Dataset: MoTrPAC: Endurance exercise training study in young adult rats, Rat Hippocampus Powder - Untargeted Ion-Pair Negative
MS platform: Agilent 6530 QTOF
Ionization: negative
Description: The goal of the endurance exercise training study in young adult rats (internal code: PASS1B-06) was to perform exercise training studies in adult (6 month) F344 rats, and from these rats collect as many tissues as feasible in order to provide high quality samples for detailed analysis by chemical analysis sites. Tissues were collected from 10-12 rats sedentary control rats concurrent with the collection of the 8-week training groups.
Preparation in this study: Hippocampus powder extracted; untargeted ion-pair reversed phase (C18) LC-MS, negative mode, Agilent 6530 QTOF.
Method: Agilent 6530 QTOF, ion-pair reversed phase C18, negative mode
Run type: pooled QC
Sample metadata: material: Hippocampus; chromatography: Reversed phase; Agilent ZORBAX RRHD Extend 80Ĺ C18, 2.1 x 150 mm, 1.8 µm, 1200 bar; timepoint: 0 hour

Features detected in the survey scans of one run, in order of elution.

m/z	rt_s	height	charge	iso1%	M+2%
1045.052	842	1.2e3	-	-	-
720.020	842	1.1e3	-	-	-
486.269	842	1.0e3	-	-	-
890.051	842	1.0e3	-	-	-
988.057	842	9.4e2	-	-	-
882.079	842	9.2e2	-	-	-
1037.044	843	1.8e3	-	-	-
1105.056	843	1.6e3	-	-	-
387.025	843	1.6e3	-	-	-
1012.059	843	1.3e3	-	-	-
935.031	843	1.1e3	-	-	-
1046.068	843	1.1e3	-	-	-
925.033	843	9.7e2	-	-	-
474.979	843	9.2e2	-	-	-
990.042	843	8.6e2	-	-	-
1130.068	844	1.5e3	1	112	-
1051.048	844	1.4e3	-	-	-
1110.054	844	1.3e3	-	-	-
1030.065	844	1.2e3	-	-	-
940.048	844	1.1e3	-	-	-
636.006	844	9.7e2	-	-	-
950.041	844	9.2e2	-	-	-
938.038	844	8.4e2	-	-	-
857.035	844	8.1e2	-	-	-
1135.046	845	2.0e3	-	-	-
1127.060	845	1.7e3	-	-	-
1065.046	845	1.7e3	-	-	-
1035.040	845	1.5e3	1	83	-
1023.041	845	1.5e3	-	-	-
1057.046	845	1.5e3	-	-	-
965.034	845	1.3e3	-	-	-
377.191	845	1.1e3	-	-	-
872.039	845	1.0e3	-	-	-
951.036	845	1.0e3	-	-	-
551.030	845	9.9e2	-	-	-
994.047	845	9.6e2	-	-	-
801.043	845	8.2e2	-	-	-
900.064	845	8.0e2	-	-	-
905.038	845	8.0e2	-	-	-
389.308	846	2.7e3	-	-	-
391.289	846	2.5e3	-	-	-
1185.061	846	1.9e3	-	-	-
1153.049	846	1.8e3	-	-	-
1107.054	846	1.7e3	-	-	-
1148.062	846	1.6e3	-	-	-
1091.052	846	1.6e3	-	-	-
1019.044	846	1.6e3	-	-	-
544.279	846	1.5e3	-	-	-
1009.032	846	1.5e3	-	-	-
979.039	846	1.5e3	-	-	-
1043.048	846	1.5e3	1	95	-
1026.056	846	1.4e3	-	-	-
1090.057	846	1.4e3	-	-	-
1015.041	846	1.4e3	-	-	-
1166.067	846	1.3e3	-	-	-
1003.031	846	1.3e3	-	-	-
1018.046	846	1.2e3	-	-	-
783.082	846	1.2e3	-	-	-
1048.062	846	1.1e3	-	-	-
1011.030	846	1.1e3	-	-	-
572.309	847	2.1e3	-	-	-
1095.049	847	1.9e3	-	-	-
1109.047	847	1.9e3	-	-	-
1147.035	847	1.9e3	-	-	-
1083.042	847	1.7e3	-	-	-
1121.052	847	1.7e3	1	92	-
1170.067	847	1.5e3	-	-	-
1082.056	847	1.5e3	-	-	-
407.264	847	1.5e3	-	-	-
1184.068	847	1.4e3	-	-	-
1009.048	847	1.4e3	-	-	-
1013.033	847	1.4e3	-	-	-
1014.058	847	1.4e3	-	-	-
1094.062	847	1.3e3	-	-	-
948.053	847	1.3e3	-	-	-
469.283	847	1.2e3	-	-	-
143.991	847	1.1e3	-	-	-
972.060	847	1.0e3	-	-	-
115.920	847	9.6e2	-	-	-
542.318	847	8.1e2	-	-	-
1038.026	848	2.9e3	-	-	-
1149.049	848	2.1e3	-	-	-
1125.052	848	2.0e3	-	-	-
1181.052	848	2.0e3	-	-	-
1111.051	848	1.9e3	1	90	-
1140.062	848	1.8e3	1	108	-
1069.046	848	1.7e3	1	93	104
1004.037	848	1.6e3	-	-	-
1118.063	848	1.6e3	-	-	-
1054.043	848	1.5e3	-	-	-
1088.055	848	1.5e3	-	-	-
1102.055	848	1.5e3	-	-	-
1068.055	848	1.4e3	-	-	-
995.036	848	1.4e3	-	-	-
1196.069	848	1.3e3	-	-	-
1150.068	848	1.2e3	-	-	-
949.029	848	1.2e3	-	-	-
1018.059	848	1.2e3	-	-	-
869.062	848	1.1e3	-	-	-
927.041	848	1.1e3	-	-	-
922.058	848	1.1e3	-	-	-
917.019	848	9.6e2	-	-	-
595.994	848	9.3e2	-	-	-
885.030	848	8.7e2	-	-	-
1143.055	849	2.1e3	1	78	-
1173.054	849	2.1e3	-	-	-
1177.060	849	2.1e3	1	59	87
1167.054	849	2.1e3	-	-	-
1161.056	849	2.0e3	-	-	-
1066.062	849	2.0e3	-	-	-
1131.052	849	2.0e3	-	-	-
1115.048	849	1.8e3	-	-	-
1127.043	849	1.7e3	-	-	-
1025.040	849	1.7e3	1	60	91
1059.043	849	1.7e3	-	-	-
1049.046	849	1.7e3	-	-	-
1188.073	849	1.7e3	-	-	-
1056.053	849	1.6e3	-	-	-
1080.060	849	1.6e3	-	-	-
1104.064	849	1.6e3	-	-	-
1106.057	849	1.5e3	-	-	-
1030.052	849	1.5e3	-	-	-
996.046	849	1.5e3	-	-	-
1033.041	849	1.4e3	-	-	-
1156.055	849	1.4e3	-	-	-
494.297	849	1.2e3	-	-	-
975.031	849	1.2e3	-	-	-
957.040	849	1.2e3	-	-	-
967.031	849	1.1e3	-	-	-
958.049	849	1.1e3	-	-	-
959.037	849	1.1e3	-	-	-
942.051	849	1.0e3	-	-	-
896.985	849	1.0e3	-	-	-
916.050	849	8.1e2	-	-	-
1063.014	850	1.8e3	-	-	-
1008.026	850	1.5e3	-	-	-
881.013	850	8.9e2	-	-	-
876.047	850	8.3e2	-	-	-
841.011	850	8.1e2	-	-	-
1031.039	851	2.0e3	-	-	-
1043.029	851	1.9e3	-	-	-
1072.058	851	1.9e3	-	-	-
1003.018	851	1.7e3	-	-	-
1051.033	851	1.4e3	-	-	-
982.027	851	1.4e3	-	-	-
970.054	851	1.3e3	-	-	-
969.036	851	1.3e3	-	-	-
968.049	851	1.2e3	-	-	-
974.047	851	1.1e3	-	-	-
1086.105	851	1.1e3	-	-	-
883.016	851	8.7e2	-	-	-
895.024	851	8.2e2	-	-	-
231.936	852	2.3e3	-	-	-
1167.017	852	2.2e3	-	-	-
1125.002	852	2.2e3	-	-	-
1143.013	852	2.1e3	-	-	-
1107.010	852	2.1e3	-	-	-
1175.018	852	2.1e3	-	-	-
1120.026	852	2.0e3	-	-	-
1089.008	852	1.9e3	-	-	-
1073.010	852	1.9e3	-	-	-
1047.015	852	1.8e3	-	-	-
1006.014	852	1.7e3	-	-	-
1182.034	852	1.6e3	-	-	-
960.014	852	1.6e3	-	-	-
979.001	852	1.3e3	-	-	-
595.978	852	1.3e3	-	-	-
528.457	852	1.3e3	-	-	-
905.003	852	1.2e3	-	-	-
937.013	852	8.3e2	-	-	-
1163.017	853	2.3e3	-	-	-
1191.015	853	2.3e3	-	-	-
1193.022	853	2.2e3	-	-	-
575.269	853	2.1e3	-	-	-
1177.015	853	2.1e3	1	87	86
1187.023	853	2.0e3	-	-	-
1137.018	853	2.0e3	-	-	-
1100.022	853	1.9e3	-	-	-
1077.011	853	1.9e3	-	-	-
918.994	853	1.9e3	-	-	-
1040.019	853	1.8e3	-	-	-
1138.038	853	1.8e3	-	-	-
1087.011	853	1.8e3	-	-	-
1051.007	853	1.7e3	-	-	-
1148.025	853	1.7e3	-	-	-
1029.009	853	1.7e3	-	-	-
1108.028	853	1.7e3	-	-	-
1041.008	853	1.5e3	-	-	-
971.005	853	1.3e3	-	-	-
995.001	853	1.3e3	-	-	-
389.989	853	1.2e3	-	-	-
834.019	853	1.2e3	-	-	-
930.995	853	1.0e3	-	-	-
601.922	853	9.6e2	-	-	-
510.274	853	9.0e2	-	-	-
953.011	854	3.1e3	-	-	-
486.862	854	2.6e3	-	-	-
1155.014	854	2.3e3	-	-	-
868.036	854	2.3e3	-	-	-
1149.013	854	2.1e3	-	-	-
316.913	854	2.1e3	-	-	-
1151.015	854	2.0e3	-	-	-
1091.006	854	2.0e3	-	-	-
1127.017	854	2.0e3	-	-	-
1096.022	854	2.0e3	-	-	-
1129.012	854	1.9e3	-	-	-
1086.024	854	1.9e3	-	-	-
471.990	854	1.9e3	-	-	-
1034.014	854	1.8e3	1	92	-
989.007	854	1.7e3	-	-	-
955.009	854	1.7e3	-	-	-
112.982	854	1.6e3	-	-	-
1001.003	854	1.6e3	-	-	-
1007.002	854	1.4e3	-	-	-
1014.024	854	1.4e3	-	-	-
956.999	854	1.4e3	-	-	-
910.975	854	1.3e3	-	-	-
962.031	854	1.2e3	-	-	-
930.019	854	1.1e3	-	-	-
399.310	854	1.0e3	-	-	-
967.009	854	1.0e3	-	-	-
916.024	854	1.0e3	-	-	-
934.018	854	9.8e2	-	-	-
912.990	854	9.4e2	-	-	-
984.991	855	2.2e3	-	-	-
1176.026	855	2.0e3	-	-	-
1196.031	855	2.0e3	1	110	-
1161.008	855	1.9e3	-	-	-
1181.018	855	1.9e3	-	-	-
1017.011	855	1.8e3	-	-	-
1030.021	855	1.8e3	-	-	-
1054.027	855	1.7e3	-	-	-
1049.002	855	1.7e3	-	-	-
1028.018	855	1.6e3	-	-	-
1026.028	855	1.6e3	-	-	-
1025.007	855	1.6e3	-	-	-
415.340	855	1.5e3	-	-	-
943.004	855	1.4e3	1	66	-
1022.024	855	1.4e3	-	-	-
1013.006	855	1.4e3	-	-	-
390.299	855	1.4e3	-	-	-
975.003	855	1.3e3	-	-	-
963.003	855	1.2e3	-	-	-
923.014	855	1.2e3	-	-	-
969.005	855	1.2e3	-	-	-
447.304	855	9.7e2	-	-	-
918.007	855	9.7e2	-	-	-
632.259	855	9.3e2	-	-	-
879.002	855	8.4e2	-	-	-
876.010	855	8.0e2	-	-	-
1138.017	856	2.0e3	-	-	-
1034.998	856	1.8e3	-	-	-
1114.018	856	1.8e3	-	-	-
990.997	856	1.4e3	-	-	-
1020.012	856	1.4e3	1	94	-
993.003	856	1.3e3	-	-	-
942.015	856	1.1e3	-	-	-
586.309	856	9.2e2	-	-	-
401.886	857	2.9e3	-	-	-
1038.001	857	2.5e3	-	-	-
1186.020	857	2.5e3	-	-	-
434.273	857	2.5e3	-	-	-
327.186	857	2.4e3	-	-	-
1156.022	857	2.4e3	1	88	-
1183.007	857	2.3e3	-	-	-
1100.997	857	2.1e3	-	-	-
1117.001	857	2.1e3	-	-	-
1133.011	857	2.0e3	1	87	91
1172.023	857	2.0e3	-	-	-
1121.013	857	2.0e3	-	-	-
1153.008	857	1.8e3	-	-	-
1097.009	857	1.8e3	-	-	-
1031.009	857	1.8e3	-	-	-
1005.001	857	1.7e3	-	-	-
958.006	857	1.7e3	1	69	-
1050.018	857	1.6e3	-	-	-
1011.001	857	1.5e3	-	-	-
1003.001	857	1.4e3	-	-	-
546.254	857	1.3e3	-	-	-
956.006	857	1.3e3	-	-	-
948.009	857	1.2e3	1	92	-
926.010	857	1.1e3	-	-	-
551.013	857	1.1e3	-	-	-
965.004	857	1.1e3	-	-	-
946.989	857	1.0e3	-	-	-
917.000	857	9.8e2	-	-	-
884.001	857	8.6e2	-	-	-
1198.025	858	2.1e3	-	-	-
1170.032	858	2.1e3	-	-	-
1116.015	858	2.1e3	-	-	-
1068.020	858	2.0e3	-	-	-
1166.035	858	2.0e3	-	-	-
1090.008	858	2.0e3	-	-	-
1052.019	858	1.8e3	-	-	-
1088.026	858	1.8e3	-	-	-
998.017	858	1.7e3	-	-	-
962.012	858	1.4e3	-	-	-
936.011	858	1.2e3	-	-	-
871.010	858	1.0e3	-	-	-
477.937	858	8.0e2	-	-	-
1094.017	859	2.2e3	-	-	-
1080.028	859	2.1e3	-	-	-
1078.026	859	2.1e3	-	-	-
1093.009	859	1.9e3	-	-	-
1036.020	859	1.9e3	-	-	-
1072.015	859	1.8e3	-	-	-
1105.008	859	1.8e3	-	-	-
1119.013	859	1.7e3	-	-	-
1074.999	859	1.6e3	-	-	-
954.016	859	1.5e3	-	-	-
1027.006	859	1.4e3	-	-	-
928.004	859	1.3e3	1	70	-
932.008	859	1.1e3	-	-	-
1162.027	860	2.2e3	-	-	-
1164.015	860	2.1e3	-	-	-
1062.005	860	2.0e3	-	-	-
1080.012	860	2.0e3	-	-	-
1197.006	860	2.0e3	-	-	-
472.246	860	2.0e3	-	-	-
1060.021	860	1.9e3	-	-	-
1159.004	860	1.9e3	-	-	-
1084.022	860	1.9e3	-	-	-
1085.008	860	1.8e3	-	-	-
1148.011	860	1.6e3	-	-	-
1000.012	860	1.6e3	-	-	-
1015.003	860	1.4e3	-	-	-
543.303	860	1.1e3	-	-	-
808.013	860	9.1e2	-	-	-
1098.018	861	2.2e3	1	83	-
1122.020	861	2.1e3	-	-	-
1184.014	861	2.1e3	-	-	-
1074.017	861	2.1e3	-	-	-
1060.007	861	2.1e3	-	-	-
1130.999	861	2.0e3	-	-	-
974.001	861	1.8e3	-	-	-
1137.004	861	1.7e3	-	-	-
970.005	861	1.7e3	-	-	-
1139.007	861	1.7e3	-	-	-
1024.001	861	1.6e3	-	-	-
996.997	861	1.6e3	-	-	-
998.999	861	1.5e3	-	-	-
560.258	861	1.3e3	-	-	-
1020.025	862	2.3e3	-	-	-
1134.035	862	1.9e3	-	-	-
926.039	862	1.0e3	-	-	-
1174.011	863	2.7e3	-	-	-
1120.014	863	2.3e3	-	-	-
1168.023	863	2.3e3	-	-	-
1190.032	863	2.2e3	-	-	-
573.296	863	2.2e3	-	-	-
1126.009	863	2.2e3	-	-	-
1112.023	863	2.0e3	-	-	-
1036.008	863	2.0e3	-	-	-
1140.027	863	2.0e3	-	-	-
1032.013	863	2.0e3	-	-	-
1170.014	863	2.0e3	-	-	-
1108.017	863	1.9e3	-	-	-
978.004	863	1.9e3	-	-	-
774.986	863	1.7e3	-	-	-
1018.012	863	1.6e3	-	-	-
605.036	863	1.6e3	-	-	-
986.008	863	1.5e3	1	90	-
1019.000	863	1.5e3	-	-	-
491.301	863	1.3e3	-	-	-
956.984	863	1.3e3	-	-	-
920.010	863	1.2e3	-	-	-
944.007	863	1.2e3	1	88	-
964.992	863	1.2e3	-	-	-
913.991	863	1.1e3	-	-	-
923.993	863	1.0e3	-	-	-
888.992	863	9.3e2	-	-	-
379.143	864	3.3e3	1	36	-
1140.010	864	2.1e3	-	-	-
1142.016	864	2.0e3	-	-	-
1160.026	864	1.8e3	-	-	-
955.996	864	1.8e3	1	58	-
1179.001	864	1.7e3	-	-	-
1049.004	864	1.5e3	-	-	-
945.995	864	1.4e3	-	-	-
935.998	864	1.2e3	-	-	-
994.995	864	1.2e3	-	-	-
978.988	864	1.2e3	-	-	-
910.000	864	1.0e3	-	-	-
967.002	864	1.0e3	-	-	-
1188.159	864	1.0e3	-	-	-
1182.024	865	2.3e3	1	84	-
1030.009	865	2.3e3	-	-	-
1066.015	865	2.0e3	-	-	-
1070.016	865	1.9e3	1	72	-
988.012	865	1.9e3	-	-	-
1042.016	865	1.9e3	-	-	-
1179.021	865	1.8e3	1	109	-
994.007	865	1.7e3	-	-	-
469.015	865	1.7e3	-	-	-
1058.019	865	1.6e3	-	-	-
1025.009	865	1.6e3	-	-	-
556.271	865	1.6e3	-	-	-
1150.997	865	1.5e3	-	-	-
934.004	865	1.4e3	-	-	-
968.002	865	1.4e3	-	-	-
